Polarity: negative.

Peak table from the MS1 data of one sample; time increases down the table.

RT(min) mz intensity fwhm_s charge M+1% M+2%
1.47 338.058 2.7e1 5 - - -
1.47 227.024 2.5e1 5 - - -
1.47 1132.986 2.3e1 4 - - -
1.47 611.144 1.8e1 3 - - -
1.47 787.024 1.2e1 4 - - -
1.47 177.031 1.1e1 4 - - -
1.47 485.888 7.5e0 3 - - -
1.47 1409.093 7.1e0 4 - - -
1.48 288.065 3.7e1 7 - - -
1.48 687.077 3.3e1 4 - - -
1.49 210.088 3.9e1 8 - - -
1.49 1079.032 2.6e1 4 - - -
1.49 817.962 2.5e1 7 - - -
1.49 1384.149 2.2e1 8 - - -
1.49 620.014 1.4e1 6 - - -
1.49 341.107 9.1e0 4 - - -
1.50 128.032 4.4e1 7 - - -
1.50 160.006 3.0e1 4 - - -
1.50 404.036 1.8e1 5 - - -
1.51 689.052 3.8e1 5 - - -
1.51 555.918 1.3e1 4 - - -
1.51 1154.977 6.1e0 3 - - -
1.52 454.946 1.3e1 6 - - -
1.53 1198.160 3.5e1 4 1 37 60
1.53 410.942 1.7e1 6 - - -
1.54 611.133 2.4e1 4 - - -
1.54 1208.985 5.1e0 4 - - -
1.55 195.967 2.3e1 4 - - -
1.55 297.124 1.4e1 6 - - -
1.55 540.897 1.1e1 4 - - -
1.56 1380.162 4.6e1 4 - - -
1.56 872.939 1.4e1 3 - - -
1.56 111.007 1.2e1 4 - - -
1.56 229.022 8.1e0 4 - - -
1.56 814.977 7.1e0 7 - - -
1.56 899.058 3.1e1 3 - - -
1.57 870.933 3.1e1 3 - - -
1.57 346.818 2.4e1 4 - - -
1.57 807.935 2.0e1 4 - - -
1.57 145.049 1.7e1 4 - - -
1.57 483.906 1.4e1 4 - - -
1.57 266.893 1.3e1 4 - - -
1.58 565.045 4.4e1 6 - - -
1.58 1153.977 2.6e1 7 - - -
1.58 511.931 1.0e1 4 - - -
1.58 552.038 1.0e1 4 - - -
1.59 691.006 4.1e1 4 - - -
1.60 508.913 4.6e1 5 - - -
1.60 765.968 3.3e1 5 - - -
1.60 891.160 2.6e1 7 - - -
1.60 404.035 1.0e1 4 - - -
1.60 1170.981 9.1e0 5 - - -
1.61 1135.018 3.8e1 5 - - -
1.61 345.906 3.7e1 12 - - -
1.61 410.947 2.1e1 4 - - -
1.61 1076.068 2.0e1 5 - - -
1.61 820.966 1.4e1 2 - - -
1.61 971.148 9.1e0 6 - - -
1.61 482.897 9.1e0 8 - - -
1.62 345.913 4.1e1 9 - - -
1.62 836.953 2.9e1 8 - - -
1.62 278.072 2.9e1 6 - - -
1.62 485.912 2.0e1 5 - - -
1.62 399.996 2.0e1 7 - - -
1.62 540.889 1.4e1 4 - - -
1.62 693.003 1.1e1 4 - - -
1.62 184.870 9.1e0 7 - - -
1.63 762.097 3.8e1 3 - - -
1.63 661.054 3.5e1 8 - - -
1.63 359.226 2.7e1 4 - - -
1.63 606.862 2.6e1 4 - - -
1.63 1126.996 2.4e1 5 - - -
1.63 275.998 2.2e1 5 - - -
1.63 807.921 2.2e1 6 - - -
1.63 970.168 1.7e1 6 - - -
1.63 1154.952 1.0e1 4 - - -
1.64 360.142 2.1e1 4 - - -
1.64 776.956 1.9e1 4 - - -
1.64 1459.075 1.5e1 3 - - -
1.64 458.940 1.4e1 3 - - -
1.64 734.061 1.1e1 4 - - -
1.64 116.928 1.1e1 3 - - -
1.65 1115.041 4.2e1 10 - - -
1.65 1101.047 3.5e1 7 - - -
1.65 260.014 2.9e1 6 - - -
1.65 1527.001 2.9e1 9 - - -
1.65 1166.937 2.0e1 7 - - -
1.65 363.028 2.0e1 4 - - -
1.65 721.054 1.9e1 4 - - -
1.65 835.965 1.8e1 5 - - -
1.65 1492.073 1.6e1 5 - - -
1.65 117.019 1.5e1 9 - - -
1.65 762.967 1.4e1 5 - - -
1.65 250.854 1.3e1 5 - - -
1.66 773.976 4.4e1 7 - - -
1.66 508.906 4.2e1 2 1 39 -
1.66 168.889 2.2e1 9 - - -
1.66 410.943 1.9e1 2 - - -
1.66 162.988 1.7e1 3 - - -
1.66 1139.983 1.7e1 5 - - -
1.66 1533.001 1.3e1 4 - - -
1.66 101.023 1.2e1 3 - - -
1.66 837.956 1.0e1 3 - - -
1.67 1489.039 2.6e1 6 - - -
1.67 1116.030 4.9e1 8 - - -
1.67 798.006 3.8e1 5 - - -
1.67 1137.997 3.3e1 5 - - -
1.67 455.989 2.5e1 7 - - -
1.67 163.058 2.1e1 6 - - -
1.67 820.143 2.0e1 5 - - -
1.67 118.012 7.1e0 7 - - -
1.68 1102.041 4.6e1 4 - - -
1.68 1076.094 4.3e1 5 - - -
1.68 721.038 2.8e1 5 - - -
1.68 1459.060 2.4e1 4 - - -
1.68 734.079 2.2e1 4 - - -
1.68 163.984 2.0e1 10 - - -
1.68 1104.059 1.1e1 8 - - -
1.68 484.916 1.1e1 4 - - -
1.68 1452.163 5.1e0 7 - - -
1.69 774.969 3.8e1 12 - - -
1.69 320.960 2.3e1 2 - - -
1.69 1527.979 2.0e1 6 1 120 -
1.69 1530.012 1.9e1 3 - - -
1.69 359.385 1.9e1 5 - - -
1.69 1490.018 1.8e1 5 1 111 -
1.69 440.989 1.6e1 4 - - -
1.69 292.985 1.4e1 4 - - -
1.69 842.917 1.0e1 7 - - -
1.69 971.130 1.0e1 4 - - -
1.70 520.071 4.6e1 4 - - -
1.70 773.961 4.5e1 9 - - -
1.70 359.225 4.5e1 6 - - -
1.70 517.936 3.6e1 4 - - -
1.70 799.009 3.4e1 7 - - -
1.70 1488.037 2.2e1 4 - - -
1.70 134.978 1.8e1 6 - - -
1.70 688.013 1.5e1 5 - - -
1.70 1166.956 1.5e1 4 - - -
1.70 1535.059 1.3e1 3 - - -
1.70 275.932 8.1e0 3 - - -
1.70 1161.100 8.1e0 5 - - -
1.71 359.767 3.4e1 8 - - -
1.71 410.934 2.6e1 6 - - -
1.71 359.619 1.9e1 6 - - -
1.71 1094.133 1.4e1 4 - - -
1.71 1530.984 1.2e1 8 - - -
1.72 565.036 3.0e1 11 - - -
1.72 606.875 2.4e1 5 - - -
1.72 778.953 1.5e1 2 - - -
1.72 115.004 1.2e1 5 - - -
1.72 1534.075 1.0e1 4 - - -
1.72 965.900 6.1e0 4 - - -
1.73 485.891 1.5e1 3 - - -
1.73 105.962 9.8e0 6 - - -
1.73 361.433 7.1e0 5 - - -
1.73 765.971 2.8e1 3 - - -
1.73 168.888 2.1e1 4 - - -
1.73 760.014 1.6e1 3 - - -
1.75 511.987 3.2e1 5 - - -
1.75 226.877 1.7e1 6 - - -
1.75 359.893 7.1e0 5 - - -
1.76 266.891 3.6e1 7 - - -
1.76 1272.307 2.4e1 3 - - -
1.76 114.999 1.0e1 4 - - -
1.77 410.934 2.6e1 6 - - -
1.78 540.914 9.1e0 3 - - -
1.78 183.014 1.7e1 6 - - -
1.79 1045.295 2.0e1 4 - - -
1.80 128.035 2.7e1 5 - - -
1.81 126.949 5.1e0 4 - - -
1.83 120.996 2.5e1 5 - - -
1.83 619.992 1.2e1 4 - - -
1.84 168.892 6.7e0 5 - - -
1.84 116.925 1.1e1 8 - - -
1.84 172.061 9.1e0 4 - - -
1.86 383.116 1.7e1 3 - - -
1.86 103.921 7.2e0 9 - - -
1.86 477.977 3.0e0 5 - - -
1.87 101.026 6.1e0 5 - - -
1.88 160.893 7.1e0 5 - - -
1.89 306.073 4.3e1 7 - - -
1.89 1340.407 3.0e1 4 - - -
1.89 662.053 1.3e1 5 - - -
1.89 112.985 5.1e0 5 - - -
1.89 667.052 3.7e1 3 - - -
1.90 649.090 3.6e1 5 - - -
1.90 669.178 2.9e1 2 - - -
1.90 635.103 2.1e1 3 - - -
1.90 162.900 1.0e1 4 - - -
1.91 172.952 2.0e1 4 - - -
1.92 1059.311 3.5e1 4 - - -
1.92 566.058 7.1e0 3 - - -
1.93 326.111 4.1e1 3 - - -
1.93 779.203 8.1e0 4 - - -
1.95 159.891 5.1e0 5 - - -
1.95 178.979 7.1e0 5 - - -
1.96 620.015 9.1e0 5 - - -
1.96 649.115 8.1e0 2 - - -
1.97 114.998 4.1e0 4 - - -
